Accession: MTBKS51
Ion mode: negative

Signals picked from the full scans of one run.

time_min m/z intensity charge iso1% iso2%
5.00 819.224 3.3e1 - - -
5.01 615.204 2.4e1 - - -
5.01 183.014 2.0e1 - - -
5.01 557.244 8.1e0 - - -
5.02 1003.338 9.7e0 - - -
5.04 845.230 1.9e1 - - -
5.04 183.020 1.2e1 - - -
5.05 496.499 2.0e1 - - -
5.05 372.042 1.5e1 - - -
5.05 759.264 1.0e1 - - -
5.05 931.222 9.1e0 - - -
5.07 137.011 5.2e1 - - -
5.07 103.921 1.4e1 - - -
5.07 151.043 9.5e0 - - -
5.07 102.946 1.8e1 - - -
5.09 505.125 2.0e1 - - -
5.09 206.976 1.3e1 - - -
5.09 748.053 7.1e0 - - -
5.11 119.051 4.8e1 - - -
5.11 807.278 3.2e1 - - -
5.12 808.266 1.5e1 - - -
5.12 222.048 1.2e1 - - -
5.12 112.986 9.4e0 - - -
5.13 615.205 2.5e1 - - -
5.13 611.104 2.1e1 - - -
5.13 723.135 1.1e1 - - -
5.13 731.208 1.1e1 - - -
5.13 813.307 1.0e1 - - -
5.14 470.204 3.5e1 - - -
5.15 118.996 1.1e1 - - -
5.16 467.175 1.4e1 - - -
5.16 657.074 1.2e1 - - -
5.16 351.160 1.1e1 - - -
5.16 100.932 1.0e1 - - -
5.17 206.973 1.6e1 - - -
5.17 224.062 6.2e0 - - -
5.18 401.125 9.1e0 - - -
5.18 665.123 6.9e0 - - -
5.18 680.106 1.0e1 - - -
5.19 342.113 1.0e1 - - -
5.19 435.213 5.1e0 - - -
5.20 515.155 2.5e1 - - -
5.20 102.950 2.4e1 - - -
5.20 134.987 1.2e1 - - -
5.20 101.024 4.6e0 - - -
5.23 415.195 4.1e1 - - -
5.23 514.109 3.7e1 - - -
5.23 162.982 1.3e1 - - -
5.24 535.298 2.6e1 - - -
5.24 178.978 1.9e1 - - -
5.25 753.234 2.1e1 - - -
5.26 775.237 2.9e1 - - -
5.26 753.204 2.6e1 - - -
5.27 121.031 3.9e1 - - -
5.27 723.123 1.1e1 - - -
5.28 183.015 2.2e1 - - -
5.28 763.289 2.0e1 - - -
5.28 115.924 2.0e1 - - -
5.28 731.212 1.1e1 - - -
5.29 970.238 5.1e1 1 44 -
5.29 504.066 4.3e1 - - -
5.29 518.008 4.1e1 - - -
5.29 1140.213 2.6e1 - - -
5.29 577.011 5.4e1 - - -
5.29 941.190 4.2e1 - - -
5.29 559.016 3.6e1 - - -
5.29 745.288 3.3e1 - - -
5.29 534.025 3.3e1 1 44 -
5.29 677.930 3.1e1 - - -
5.29 152.896 2.9e1 - - -
5.29 544.044 2.3e1 - - -
5.29 789.211 1.9e1 - - -
5.29 290.987 1.9e1 - - -
5.29 615.204 1.2e1 - - -
5.30 949.156 6.2e1 1 49 -
5.30 464.311 5.3e1 - - -
5.30 414.083 4.4e1 - - -
5.30 226.882 2.4e1 - - -
5.31 578.003 2.0e1 - - -
5.32 1244.378 2.3e1 - - -
5.32 115.920 2.0e1 - - -
5.33 566.003 1.3e1 - - -
5.33 825.318 9.1e0 - - -
5.34 875.247 2.2e1 - - -
5.34 183.019 2.0e1 - - -
5.34 415.191 1.9e1 - - -
5.35 759.240 4.6e1 - - -
5.35 468.030 2.0e1 - - -
5.35 133.014 1.8e1 - - -
5.35 103.918 1.2e1 - - -
5.35 856.302 1.1e1 - - -
5.36 797.278 3.4e1 - - -
5.36 206.967 2.2e1 - - -
5.36 558.215 2.1e1 - - -
5.36 748.287 4.1e0 - - -
5.37 757.222 4.6e1 - - -
5.37 678.127 3.9e1 - - -
5.37 869.287 2.0e1 - - -
5.37 190.926 7.1e0 - - -
5.37 541.046 6.1e0 - - -
5.38 535.310 2.2e1 - - -
5.38 558.223 1.9e1 - - -
5.39 839.331 2.2e1 - - -
5.39 950.289 5.1e0 - - -
5.40 704.266 1.8e1 - - -
5.40 853.309 7.1e0 - - -
5.41 179.108 2.6e1 - - -
5.41 503.160 1.0e1 - - -
5.41 843.292 6.1e0 - - -
5.42 501.157 6.1e1 - - -
5.42 757.229 4.8e1 - - -
5.42 427.109 1.9e1 - - -
5.42 439.075 1.8e1 - - -
5.42 615.213 1.3e1 - - -
5.42 135.119 8.1e0 - - -
5.43 693.081 3.5e1 - - -
5.44 787.230 8.8e0 - - -
5.44 295.086 8.1e0 - - -
5.44 753.275 8.1e0 - - -
5.44 739.080 6.5e0 - - -
5.45 681.359 4.5e1 1 47 -
5.45 223.063 4.2e1 - - -
5.45 613.145 2.4e1 - - -
5.45 717.095 2.2e1 - - -
5.45 730.041 1.9e1 - - -
5.45 349.080 1.7e1 - - -
5.45 733.080 1.5e1 - - -
5.46 178.982 1.4e1 - - -
5.46 870.296 1.0e1 - - -
5.47 683.387 1.8e1 - - -
5.47 118.992 8.9e0 - - -
5.48 759.255 3.3e1 1 65 -
5.50 759.230 2.9e1 - - -
5.50 955.304 1.5e1 - - -
5.50 133.018 1.2e1 - - -
5.50 821.299 1.1e1 - - -
5.51 134.987 1.5e1 - - -
5.52 838.320 1.2e1 - - -
5.53 187.096 3.7e1 - - -
5.55 535.307 4.1e1 - - -
5.55 103.921 1.6e1 - - -
5.55 419.136 1.4e1 - - -
5.55 521.331 1.1e1 - - -
5.56 162.895 8.1e0 - - -
5.56 807.332 7.1e0 - - -
5.56 554.079 6.8e0 - - -
5.57 757.228 3.5e1 1 43 -
5.57 464.102 5.1e0 - - -
5.58 761.229 1.1e1 - - -
5.59 102.948 2.3e1 - - -
5.59 178.977 1.6e1 - - -
5.59 133.015 1.2e1 - - -
5.60 478.083 2.9e1 - - -
5.61 117.931 1.8e1 - - -
5.61 823.304 1.1e1 - - -
5.61 134.989 1.2e1 - - -
5.61 776.283 7.1e0 - - -
5.61 112.989 6.3e0 - - -
5.62 727.226 8.1e0 - - -
5.62 118.994 8.1e0 - - -
5.62 784.157 4.9e0 - - -
5.63 100.931 1.3e1 - - -
5.63 679.150 8.5e0 - - -
5.63 691.098 8.1e0 - - -
5.65 593.156 1.6e1 - - -
5.67 486.082 3.7e1 - - -
5.67 207.100 1.6e1 - - -
5.67 162.980 1.5e1 - - -
5.67 387.164 4.5e1 - - -
5.67 677.138 4.1e1 - - -
5.68 181.122 2.8e1 - - -
5.68 145.929 1.3e1 - - -
5.69 537.329 9.1e0 - - -
5.69 569.352 5.1e0 - - -
5.70 835.333 3.4e1 - - -
5.71 640.075 2.0e1 - - -
5.71 561.315 9.1e0 - - -
5.72 574.223 1.1e1 - - -
5.72 178.978 1.3e1 - - -
5.72 118.994 1.1e1 - - -
5.72 520.315 5.1e0 - - -
5.72 853.303 4.1e0 - - -
5.73 663.255 6.0e1 - - -
5.73 510.107 3.4e1 - - -
5.73 647.265 2.5e1 - - -
5.73 134.985 1.1e1 - - -
5.73 801.293 6.1e0 - - -
5.74 102.948 3.1e1 - - -
5.74 601.253 2.0e1 - - -
5.74 604.267 9.1e0 - - -
5.74 329.105 8.1e0 - - -
5.75 736.088 6.0e1 - - -
5.75 611.110 1.6e1 - - -
5.75 594.153 1.6e1 - - -
5.76 162.988 1.4e1 - - -
5.76 955.331 5.1e0 - - -
5.77 367.099 2.6e1 - - -
5.77 791.294 1.2e1 - - -
5.77 738.086 1.2e1 - - -
5.78 839.295 5.1e1 - - -
5.78 860.206 3.5e1 - - -
5.78 790.290 1.5e1 - - -
5.78 745.303 6.1e1 - - -
5.78 763.306 5.4e1 - - -
5.78 779.284 4.9e1 - - -
5.78 777.290 3.8e1 - - -
5.78 861.225 3.2e1 - - -
5.78 102.952 2.5e1 - - -
5.78 795.298 2.3e1 - - -
5.78 100.930 1.4e1 - - -
5.78 190.927 9.9e0 - - -
5.78 133.017 7.1e0 - - -
5.79 146.939 1.6e1 - - -
5.79 831.211 1.2e1 - - -
5.79 863.242 9.4e0 - - -
5.80 134.988 1.3e1 - - -
5.80 535.309 1.2e1 - - -
5.80 858.234 7.1e0 - - -
5.81 427.154 2.7e1 - - -
5.81 823.286 2.5e1 - - -
5.81 172.867 5.1e0 - - -
5.82 145.936 1.5e1 - - -
5.82 100.934 1.2e1 - - -
5.82 675.228 7.6e0 - - -
5.87 523.341 3.7e1 - - -
5.87 837.306 1.9e1 - - -
5.87 112.984 1.2e1 - - -
5.87 960.304 9.1e0 - - -
5.87 133.018 7.1e0 - - -
5.88 522.337 2.1e1 - - -
5.88 565.350 1.5e1 - - -
5.88 179.107 1.3e1 - - -
5.88 567.339 1.0e1 - - -
5.88 101.939 7.1e0 - - -
5.89 223.100 1.1e1 - - -
5.89 521.043 5.6e0 - - -
5.89 937.324 7.1e0 - - -
5.90 115.924 2.1e1 - - -
5.90 103.921 1.5e1 - - -
5.90 563.008 1.4e1 - - -
5.90 745.246 1.2e1 - - -
5.90 576.241 8.1e0 - - -
5.92 837.332 2.8e1 - - -
5.92 102.950 2.3e1 - - -
5.93 137.009 5.0e1 - - -
5.93 544.186 4.1e0 - - -
5.94 853.336 2.2e1 - - -
5.94 100.930 1.5e1 - - -
5.94 487.213 8.1e0 - - -
5.94 836.335 6.1e1 - - -
5.94 522.327 2.5e1 - - -
5.94 146.939 1.6e1 - - -
5.94 587.153 1.4e1 - - -
5.95 565.317 1.6e1 - - -
5.96 959.262 6.0e1 - - -
5.96 634.272 3.3e1 - - -
5.96 162.978 1.5e1 - - -
5.97 554.039 2.6e1 - - -
5.97 117.929 1.7e1 - - -
5.99 481.999 1.6e1 - - -
5.99 538.045 1.1e1 - - -
6.00 1096.364 5.7e1 1 41 -
6.00 544.088 3.3e1 - - -
6.00 1499.220 3.0e1 - - -
6.00 722.954 1.9e1 - - -
6.00 398.014 1.6e1 - - -
6.00 1142.354 1.2e1 - - -
6.00 970.222 4.6e1 - - -
6.00 875.258 4.3e1 - - -
6.00 1012.143 3.7e1 - - -
6.00 290.988 3.5e1 - - -
6.00 1111.365 3.4e1 - - -
6.00 531.020 2.2e1 - - -
6.00 345.914 2.1e1 - - -
6.00 498.084 1.2e1 - - -
6.01 957.207 5.4e1 - - -
6.01 476.883 5.1e1 - - -
6.01 971.207 4.5e1 1 41 -
6.01 152.898 4.2e1 - - -
6.01 1025.141 3.9e1 - - -
6.01 1105.081 3.7e1 - - -
6.01 1500.245 3.3e1 - - -
6.01 927.188 2.3e1 - - -
6.01 1124.362 2.1e1 - - -
6.01 1048.114 2.0e1 - - -
6.01 987.276 1.2e1 - - -
6.01 1019.149 1.2e1 - - -
6.02 474.096 6.1e1 - - -
6.02 518.073 4.8e1 - - -
6.02 1004.140 4.7e1 - - -
6.02 544.100 4.5e1 - - -
6.02 115.920 3.2e1 - - -
6.02 478.875 3.2e1 - - -
6.02 1061.105 2.6e1 - - -
6.02 579.027 2.1e1 - - -
6.02 995.181 1.8e1 - - -
6.03 573.035 5.0e1 - - -
6.03 548.040 4.3e1 - - -
6.03 572.051 3.4e1 - - -
6.03 336.041 2.9e1 - - -
6.03 994.198 2.4e1 - - -
6.03 579.019 2.3e1 - - -
6.03 481.490 1.7e1 - - -
6.04 625.000 2.7e1 - - -
6.04 115.924 2.6e1 - - -
6.04 530.036 2.2e1 - - -
6.04 593.020 2.0e1 - - -
6.04 959.243 2.0e1 - - -
6.04 100.935 1.5e1 - - -
6.05 626.990 4.3e1 - - -
6.05 586.029 1.9e1 - - -
6.05 1154.249 1.6e1 - - -
6.05 259.013 1.2e1 - - -
6.05 532.028 6.1e1 - - -
6.05 496.093 4.6e1 - - -
6.05 341.101 4.3e1 - - -
6.05 691.946 4.2e1 1 37 -
6.05 587.032 1.5e1 - - -
6.06 807.296 1.3e1 - - -
6.10 162.985 1.5e1 - - -
6.11 146.941 1.4e1 - - -
6.11 521.337 4.1e1 - - -
6.12 563.346 2.4e1 - - -
6.13 225.116 2.5e1 - - -
6.13 804.325 1.8e1 - - -
6.13 103.919 1.2e1 - - -
6.14 822.327 2.4e1 - - -
6.14 573.267 1.3e1 - - -
6.14 171.104 1.3e1 - - -
6.14 661.253 1.0e1 - - -
6.14 765.374 8.1e0 - - -
6.16 134.991 1.1e1 - - -
6.16 263.862 6.3e0 - - -
6.16 837.307 1.3e1 - - -
6.16 183.008 1.2e1 - - -
6.16 178.976 9.1e0 - - -
6.17 561.319 1.7e1 - - -
6.17 777.290 1.1e1 - - -
6.18 787.259 8.1e0 - - -
6.19 103.921 1.5e1 - - -
6.19 427.169 1.2e1 - - -
6.20 117.926 1.8e1 - - -
6.21 837.319 4.1e1 - - -
6.21 803.306 3.0e1 - - -
6.21 206.973 2.8e1 - - -
6.21 824.330 1.9e1 - - -
6.21 839.327 1.3e1 - - -
6.22 521.322 4.7e1 - - -
6.22 853.297 4.4e1 - - -
6.22 874.222 3.4e1 1 68 -
6.22 835.307 2.7e1 - - -
6.22 101.936 1.1e1 - - -
6.22 559.307 9.1e0 - - -
6.22 853.311 6.2e1 - - -
6.22 592.176 5.0e1 - - -
6.22 144.926 1.3e1 - - -
6.23 183.012 1.5e1 - - -
6.23 794.276 8.1e0 - - -
6.24 677.126 2.1e1 - - -
6.24 118.991 7.1e0 - - -
6.24 878.202 6.1e0 - - -
6.25 521.331 3.4e1 - - -
6.25 134.989 1.4e1 - - -
6.25 691.106 1.1e1 - - -
6.25 427.147 8.1e0 - - -
6.25 118.928 6.3e0 - - -
6.26 146.939 2.0e1 - - -
6.26 575.287 1.3e1 - - -
6.26 563.336 1.0e1 - - -
6.27 838.324 1.7e1 - - -
6.27 619.310 1.0e1 - - -
6.28 178.980 1.5e1 - - -
6.28 819.313 1.2e1 - - -
6.29 206.972 2.8e1 - - -
6.30 521.322 3.0e1 - - -
6.31 520.311 4.6e1 - - -
6.31 572.231 1.8e1 - - -
6.31 165.912 7.1e0 - - -
6.32 173.877 1.2e1 - - -
6.32 712.044 1.0e1 - - -
6.32 555.098 7.1e0 - - -
6.33 494.111 1.7e1 - - -
6.33 469.165 1.6e1 - - -
6.33 178.978 1.2e1 - - -
6.35 100.935 2.0e1 - - -
6.35 178.984 1.1e1 - - -
6.36 478.096 1.4e1 - - -
6.36 596.101 1.3e1 - - -
6.37 438.028 3.0e1 - - -
6.38 803.304 2.1e1 - - -
6.38 563.327 1.6e1 - - -
6.38 757.046 1.1e1 - - -
6.38 125.933 1.0e1 - - -
6.38 657.122 7.1e0 - - -
6.38 531.244 4.6e0 - - -
6.38 179.110 4.9e1 - - -
6.38 554.943 7.1e0 - - -
6.38 101.026 4.1e0 - - -
6.39 641.116 5.3e1 - - -
6.39 501.294 8.1e0 - - -
